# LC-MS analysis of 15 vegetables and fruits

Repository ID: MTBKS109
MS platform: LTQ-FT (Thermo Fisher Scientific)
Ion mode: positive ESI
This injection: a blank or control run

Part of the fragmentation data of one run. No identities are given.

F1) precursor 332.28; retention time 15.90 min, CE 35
318.24 : 10
315.13 : 28
313.90 : 100
308.78 : 8
305.18 : 7
300.01 : 7
291.74 : 31
290.85 : 46
287.21 : 26
263.17 : 10
255.72 : 12
254.88 : 28
254.02 : 6
247.13 : 13
243.94 : 8
232.26 : 6
225.96 : 7
201.18 : 7
127.08 : 11
115.18 : 23
111.92 : 6
109.91 : 12

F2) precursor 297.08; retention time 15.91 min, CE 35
287.48 : 1
280.97 : 100
279.11 : 13
261.30 : 1
259.06 : 1
255.48 : 1
251.22 : 2
239.14 : 3
183.11 : 1
177.06 : 2

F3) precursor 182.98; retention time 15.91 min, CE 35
165.01 : 3
159.72 : 1
141.80 : 100
104.88 : 3

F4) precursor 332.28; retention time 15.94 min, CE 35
315.06 : 34
313.78 : 100
305.49 : 6
295.70 : 5
290.79 : 5
288.94 : 3
286.13 : 3
276.47 : 5
256.05 : 7
255.34 : 6
253.90 : 5
252.92 : 5
242.68 : 11
233.13 : 3
231.36 : 4
219.95 : 2
197.80 : 3
193.13 : 4
181.10 : 3
179.07 : 4
149.04 : 3
122.87 : 4

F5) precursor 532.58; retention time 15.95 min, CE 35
532.63 : 29
515.44 : 5
514.52 : 4
513.85 : 7
504.77 : 4
491.74 : 16
489.15 : 4
486.96 : 20
468.91 : 2
466.43 : 3
458.78 : 3
420.39 : 17
401.14 : 6
385.37 : 5
371.13 : 2
283.31 : 8
282.41 : 100
264.68 : 2
176.76 : 7
175.81 : 3

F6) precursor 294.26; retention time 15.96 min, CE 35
277.12 : 2
276.44 : 5
273.39 : 1
270.77 : 2
266.98 : 2
266.13 : 2
264.32 : 1
263.19 : 1
252.98 : 6
252.14 : 1
249.10 : 100
248.48 : 16
239.50 : 2
237.11 : 2
233.72 : 2
226.26 : 1
223.07 : 2
173.14 : 1
166.78 : 1
149.05 : 1
115.80 : 1

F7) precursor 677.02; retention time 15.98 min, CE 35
658.49 : 100
631.28 : 19
628.69 : 25
626.26 : 45
609.98 : 29
371.29 : 25
322.90 : 37
310.16 : 24

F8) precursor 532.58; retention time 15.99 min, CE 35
532.60 : 40
516.34 : 8
515.27 : 23
514.23 : 20
489.75 : 8
486.85 : 4
469.01 : 3
430.30 : 2
388.10 : 4
380.98 : 3
310.35 : 4
290.32 : 5
283.30 : 5
282.27 : 100
268.63 : 3

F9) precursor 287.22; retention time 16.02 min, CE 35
270.92 : 30
269.91 : 6
269.11 : 100
259.18 : 28
245.81 : 15
241.11 : 30
231.28 : 16
227.03 : 11
224.87 : 12
217.20 : 9
199.05 : 19
187.06 : 20
185.22 : 6
177.19 : 7
175.25 : 9
163.07 : 12
151.20 : 8
148.94 : 7
146.88 : 9
139.19 : 5
124.69 : 9
123.09 : 5

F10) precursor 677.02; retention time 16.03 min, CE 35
659.79 : 100
656.24 : 28
635.04 : 81
633.54 : 16
632.86 : 21
595.63 : 41
460.05 : 56
398.74 : 89

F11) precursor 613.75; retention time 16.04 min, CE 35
596.65 : 9
591.78 : 5
584.67 : 5
576.85 : 4
569.48 : 7
485.07 : 9
439.10 : 3
411.51 : 5
410.64 : 3
381.32 : 4
350.13 : 10
335.53 : 17
309.56 : 11
308.70 : 2
307.24 : 100
262.78 : 7

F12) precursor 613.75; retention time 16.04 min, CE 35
596.55 : 17
595.79 : 51
570.37 : 10
567.82 : 21
554.78 : 16
488.63 : 13
476.33 : 9
473.34 : 48
455.46 : 7
443.29 : 7
415.21 : 21
363.31 : 13
353.06 : 8
349.28 : 16
332.22 : 10
324.94 : 8
308.26 : 20
307.35 : 100
306.38 : 23
305.42 : 16
281.48 : 26
235.06 : 8

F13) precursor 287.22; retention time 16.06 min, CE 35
270.86 : 13
269.99 : 13
269.15 : 100
259.19 : 29
246.03 : 5
245.12 : 11
231.14 : 12
229.37 : 7
227.28 : 6
224.99 : 8
222.90 : 12
212.98 : 8
199.02 : 6
187.04 : 17
175.03 : 9
164.95 : 6
162.94 : 6
156.92 : 6
149.09 : 13
124.82 : 5
110.91 : 6
92.85 : 9

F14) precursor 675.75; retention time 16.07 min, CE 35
675.69 : 100
658.85 : 35
658.18 : 71
639.59 : 29
548.87 : 40
495.16 : 65
309.39 : 25

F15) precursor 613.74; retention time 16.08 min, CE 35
596.77 : 14
590.92 : 5
573.16 : 22
572.50 : 18
568.61 : 7
510.68 : 11
426.85 : 10
422.46 : 13
398.17 : 10
371.57 : 12
357.91 : 20
357.07 : 6
352.74 : 9
325.30 : 15
318.44 : 16
308.36 : 5
307.51 : 100
285.25 : 13
222.87 : 6

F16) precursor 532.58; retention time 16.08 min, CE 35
532.66 : 21
515.73 : 3
515.13 : 12
513.99 : 10
487.66 : 6
486.90 : 8
484.24 : 4
473.26 : 5
469.78 : 2
420.32 : 2
419.39 : 3
416.47 : 9
383.04 : 3
310.57 : 10
294.07 : 8
283.29 : 11
282.34 : 100
280.33 : 21
208.09 : 2
205.13 : 6

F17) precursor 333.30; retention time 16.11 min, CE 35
318.12 : 4
315.03 : 48
313.39 : 4
291.96 : 22
287.03 : 11
256.88 : 35
255.38 : 7
247.14 : 3
245.55 : 14
235.33 : 5
220.53 : 6
205.18 : 3
198.86 : 23
192.99 : 100
175.05 : 10
165.16 : 5
159.18 : 7
140.82 : 33
139.10 : 18
134.90 : 4
127.10 : 5
116.86 : 34

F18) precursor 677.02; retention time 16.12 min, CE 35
659.34 : 31
658.47 : 40
657.01 : 100
635.89 : 84
612.92 : 26
597.73 : 43
590.51 : 60
394.43 : 58
308.94 : 74

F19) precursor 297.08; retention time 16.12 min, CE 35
281.05 : 100
279.12 : 13
255.82 : 3
250.93 : 1
239.07 : 3
217.19 : 1
215.11 : 2
195.07 : 1

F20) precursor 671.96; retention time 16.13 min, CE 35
643.26 : 17
635.70 : 20
630.49 : 100
625.88 : 34
568.25 : 13
454.87 : 15
322.12 : 34
320.54 : 22
265.04 : 18
251.08 : 61

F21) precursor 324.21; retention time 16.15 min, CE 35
268.11 : 100
212.08 : 3

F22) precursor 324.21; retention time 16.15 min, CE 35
308.25 : 1
307.17 : 4
283.91 : 2
283.21 : 1
281.10 : 1
279.92 : 2
269.13 : 100
268.08 : 32
265.23 : 1
213.10 : 3
212.12 : 2
135.14 : 1

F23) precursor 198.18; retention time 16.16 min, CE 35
181.06 : 13
180.14 : 27
156.02 : 13
141.99 : 13
128.02 : 32
125.01 : 15
121.06 : 54
113.92 : 46
111.00 : 43
106.94 : 68
99.82 : 22
96.94 : 95
95.99 : 13
94.92 : 60
92.98 : 59
85.90 : 23
82.90 : 100
80.88 : 54
78.91 : 26
71.88 : 17
68.92 : 41
66.90 : 13

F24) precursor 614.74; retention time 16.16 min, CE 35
578.59 : 4
573.62 : 18
570.42 : 6
569.32 : 16
535.92 : 10
504.49 : 6
371.38 : 27
366.91 : 3
350.27 : 8
336.72 : 5
309.46 : 7
308.63 : 32
307.37 : 100
306.34 : 5
265.99 : 3

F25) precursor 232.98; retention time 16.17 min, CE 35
217.93 : 9
214.98 : 5
209.77 : 14
194.88 : 1
191.76 : 100
188.94 : 1
176.93 : 4

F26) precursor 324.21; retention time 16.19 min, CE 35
278.96 : 2
268.09 : 100
211.98 : 3

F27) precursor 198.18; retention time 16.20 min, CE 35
180.02 : 34
163.10 : 16
156.05 : 16
128.00 : 37
124.98 : 25
121.00 : 55
113.81 : 39
110.98 : 48
106.98 : 90
99.84 : 43
96.98 : 90
96.18 : 19
94.93 : 55
92.84 : 54
85.91 : 17
82.97 : 100
80.85 : 64
78.87 : 23
71.95 : 18
70.97 : 15
68.94 : 53
66.80 : 20

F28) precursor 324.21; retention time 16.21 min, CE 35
308.47 : 2
307.39 : 2
306.65 : 2
283.28 : 1
269.13 : 100
268.08 : 36
265.25 : 1
213.10 : 4
212.05 : 2
184.81 : 1

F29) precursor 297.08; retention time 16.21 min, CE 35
281.09 : 100
279.11 : 8
255.17 : 1
251.05 : 1
239.15 : 4

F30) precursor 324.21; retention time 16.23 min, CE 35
279.00 : 1
268.11 : 100
212.01 : 3

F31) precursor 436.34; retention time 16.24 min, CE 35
418.92 : 2
417.79 : 3
408.66 : 1
400.38 : 3
390.93 : 100
380.31 : 1
279.03 : 2
260.75 : 3
260.12 : 2
148.91 : 4

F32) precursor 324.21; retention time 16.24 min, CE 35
308.31 : 2
307.11 : 3
269.11 : 100
268.14 : 25
213.11 : 3
212.03 : 1

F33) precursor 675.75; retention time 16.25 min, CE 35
675.65 : 100
658.25 : 32
657.18 : 49
637.65 : 18
395.49 : 33
353.34 : 16
244.88 : 12
221.01 : 11

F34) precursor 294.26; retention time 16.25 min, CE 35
278.82 : 2
277.45 : 3
276.62 : 1
275.68 : 3
273.80 : 2
267.11 : 1
258.06 : 2
253.87 : 6
252.83 : 6
251.69 : 2
249.05 : 100
248.10 : 2
238.10 : 3
236.92 : 1
211.15 : 1
184.02 : 1

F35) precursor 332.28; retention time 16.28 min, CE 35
317.06 : 10
315.20 : 26
313.84 : 100
308.01 : 7
305.08 : 6
296.30 : 8
291.87 : 9
290.87 : 27
286.05 : 19
276.13 : 6
255.95 : 18
252.12 : 6
250.01 : 11
248.25 : 8
243.13 : 6
222.95 : 12
213.07 : 6
187.93 : 7
167.02 : 6
130.06 : 7
128.04 : 6
127.29 : 11

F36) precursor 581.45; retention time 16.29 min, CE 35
572.97 : 53
564.44 : 14
562.97 : 100
539.71 : 39
523.36 : 11
473.81 : 16
417.41 : 11
315.03 : 9
301.04 : 9
255.13 : 32
221.79 : 17

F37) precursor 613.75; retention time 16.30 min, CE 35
578.51 : 5
577.61 : 12
575.86 : 22
567.35 : 7
558.84 : 17
548.16 : 12
473.36 : 39
469.18 : 14
455.07 : 11
415.43 : 20
397.33 : 7
351.13 : 5
309.29 : 30
308.45 : 6
307.26 : 100
305.45 : 40

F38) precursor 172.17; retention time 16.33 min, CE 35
163.23 : 2
155.01 : 4
153.98 : 34
143.99 : 4
136.06 : 3
130.75 : 100
128.39 : 2
125.72 : 5
115.75 : 8
113.02 : 2
111.92 : 2
111.21 : 2
107.80 : 2
101.96 : 1
89.87 : 2
88.82 : 1
81.94 : 1

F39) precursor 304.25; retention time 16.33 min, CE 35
287.19 : 5
286.44 : 100
285.68 : 17
281.67 : 6
280.58 : 15
269.09 : 2
263.78 : 15
262.74 : 67
260.01 : 2
258.96 : 14
258.04 : 8
245.11 : 6
241.20 : 2
234.79 : 3
234.16 : 2
220.99 : 2
207.26 : 3
198.80 : 4
157.68 : 2
148.88 : 2
146.97 : 4
133.02 : 5

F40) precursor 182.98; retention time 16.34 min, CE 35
164.91 : 4
159.74 : 2
141.81 : 100
138.93 : 1
104.85 : 2

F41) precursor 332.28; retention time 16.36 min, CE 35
330.77 : 6
319.82 : 11
317.98 : 12
315.15 : 6
313.87 : 100
312.27 : 4
304.64 : 11
303.99 : 4
296.75 : 34
295.60 : 8
290.78 : 16
272.76 : 4
260.04 : 4
256.45 : 8
254.46 : 13
226.18 : 5
185.84 : 5
185.09 : 3
170.00 : 3
162.94 : 4
141.55 : 4
117.95 : 4

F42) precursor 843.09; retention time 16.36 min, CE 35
824.24 : 100
565.52 : 67
314.24 : 49

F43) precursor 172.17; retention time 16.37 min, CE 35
172.07 : 3
154.95 : 4
154.04 : 44
148.65 : 3
144.25 : 4
143.03 : 1
136.03 : 5
131.84 : 1
130.73 : 100
127.96 : 2
125.81 : 4
115.89 : 3
112.00 : 4
109.42 : 3
91.04 : 1
89.97 : 2
88.82 : 3
85.93 : 1
83.98 : 1
59.79 : 3

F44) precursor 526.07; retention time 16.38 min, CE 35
509.02 : 53
508.05 : 83
498.64 : 13
490.78 : 11
484.73 : 6
481.49 : 24
475.77 : 68
463.79 : 12
463.06 : 13
446.75 : 6
417.03 : 25
396.24 : 24
385.13 : 48
369.54 : 42
367.14 : 27
327.01 : 100
308.77 : 11
292.90 : 14
276.16 : 13

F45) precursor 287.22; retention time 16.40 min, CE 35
270.94 : 14
269.95 : 6
269.13 : 100
259.20 : 18
251.10 : 15
245.17 : 18
241.28 : 6
231.25 : 18
225.01 : 12
213.11 : 14
198.82 : 25
191.07 : 8
177.15 : 7
175.11 : 9
173.02 : 6
165.09 : 8
163.03 : 10
156.95 : 5
148.94 : 11
147.03 : 6
135.04 : 6
110.85 : 9

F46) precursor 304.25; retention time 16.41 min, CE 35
289.28 : 8
286.96 : 66
285.98 : 39
284.88 : 4
280.75 : 16
276.03 : 6
263.86 : 39
262.77 : 100
260.24 : 5
258.83 : 12
245.72 : 5
241.12 : 5
228.00 : 8
223.26 : 5
219.30 : 5
201.07 : 5
186.02 : 5
185.05 : 3
165.09 : 3
151.98 : 5
134.97 : 10
117.00 : 5

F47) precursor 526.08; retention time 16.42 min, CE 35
508.66 : 24
507.25 : 100
506.20 : 27
503.93 : 35
490.75 : 26
483.63 : 42
482.74 : 27
480.00 : 81
462.57 : 38
446.60 : 83
425.25 : 82
396.00 : 61
367.13 : 36
363.41 : 34
340.21 : 59
327.46 : 57
315.53 : 24
308.99 : 33
265.14 : 35
241.23 : 23
195.25 : 27
176.83 : 24

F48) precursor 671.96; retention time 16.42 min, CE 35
653.69 : 58
649.36 : 67
647.24 : 59
645.82 : 28
626.58 : 86
618.64 : 45
531.11 : 23
513.01 : 21
509.22 : 31
459.47 : 39
455.34 : 100
353.42 : 47
265.25 : 69

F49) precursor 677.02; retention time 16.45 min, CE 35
653.36 : 51
648.71 : 35
631.61 : 88
506.87 : 100
328.86 : 54

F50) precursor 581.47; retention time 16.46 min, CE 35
567.15 : 13
564.46 : 14
563.78 : 66
562.80 : 100
544.62 : 8
540.62 : 15
513.39 : 9
484.97 : 10
464.38 : 8
444.65 : 24
312.88 : 14
311.50 : 15
300.13 : 10
255.18 : 17

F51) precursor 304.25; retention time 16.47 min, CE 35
287.14 : 71
286.29 : 100
280.87 : 10
280.15 : 11
268.01 : 7
263.79 : 9
262.77 : 86
258.87 : 18
248.04 : 8
246.07 : 7
227.83 : 7
218.75 : 5
218.04 : 9
202.31 : 9
199.04 : 17
182.11 : 9
170.00 : 8
166.05 : 7
145.89 : 9
128.02 : 4
115.79 : 10
113.92 : 7

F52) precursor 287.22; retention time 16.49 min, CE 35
271.01 : 28
269.14 : 100
259.25 : 13
255.22 : 10
245.61 : 7
244.82 : 20
242.95 : 9
231.17 : 8
224.86 : 18
213.26 : 8
203.18 : 9
199.09 : 17
191.20 : 11
189.15 : 11
177.00 : 11
175.07 : 21
173.13 : 10
163.02 : 29
160.96 : 14
149.05 : 19
134.99 : 14
124.99 : 13

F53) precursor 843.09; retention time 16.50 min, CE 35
654.85 : 54
526.30 : 100
309.32 : 49

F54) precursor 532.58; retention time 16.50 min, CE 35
532.61 : 21
515.55 : 6
514.93 : 9
514.18 : 4
497.63 : 9
491.14 : 16
486.68 : 5
475.51 : 5
473.11 : 4
471.47 : 9
470.63 : 17
434.85 : 3
418.64 : 4
404.93 : 3
378.69 : 4
335.49 : 9
313.64 : 4
309.66 : 6
283.39 : 18
282.36 : 100
200.92 : 3
168.03 : 6

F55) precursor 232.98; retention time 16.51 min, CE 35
217.98 : 11
215.13 : 4
209.87 : 15
194.83 : 1
191.76 : 100
189.09 : 1
176.88 : 3

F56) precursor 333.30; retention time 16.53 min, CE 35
333.70 : 8
314.94 : 62
305.76 : 6
305.07 : 21
303.13 : 11
291.96 : 17
287.06 : 20
271.07 : 7
257.46 : 6
256.81 : 22
254.86 : 10
235.06 : 7
227.02 : 11
198.83 : 30
192.95 : 100
181.04 : 9
165.19 : 8
140.82 : 47
138.91 : 24
134.97 : 14
116.93 : 44
99.04 : 7

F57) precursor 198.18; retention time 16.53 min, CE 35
180.14 : 24
163.02 : 20
156.05 : 19
142.08 : 20
127.99 : 37
124.98 : 15
121.01 : 44
113.98 : 30
111.02 : 32
106.96 : 57
104.83 : 23
99.92 : 42
96.82 : 100
94.90 : 37
92.91 : 39
85.95 : 13
82.93 : 82
80.84 : 44
78.84 : 23
71.83 : 22
70.83 : 15
68.89 : 44

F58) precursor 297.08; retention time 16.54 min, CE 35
281.00 : 100
279.15 : 7
275.79 : 1
261.16 : 2
255.31 : 1
239.08 : 1
237.04 : 1
226.95 : 1
175.00 : 1

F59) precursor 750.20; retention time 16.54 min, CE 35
731.55 : 100
678.72 : 33

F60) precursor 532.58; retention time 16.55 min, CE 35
532.83 : 4
524.40 : 5
515.30 : 21
514.34 : 26
490.87 : 5
468.86 : 4
434.46 : 2
367.43 : 11
364.49 : 4
309.29 : 8
289.89 : 6
283.28 : 14
282.33 : 100
264.08 : 3
177.23 : 8

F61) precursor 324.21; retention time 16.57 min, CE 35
279.09 : 1
268.15 : 100
212.05 : 3

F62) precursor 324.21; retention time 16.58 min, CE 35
308.29 : 3
307.11 : 3
283.05 : 1
279.93 : 2
269.14 : 100
268.11 : 32
213.19 : 2
212.17 : 2

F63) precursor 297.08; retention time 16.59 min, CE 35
280.98 : 100
279.14 : 9
255.79 : 1
254.66 : 1
251.30 : 1
239.33 : 1
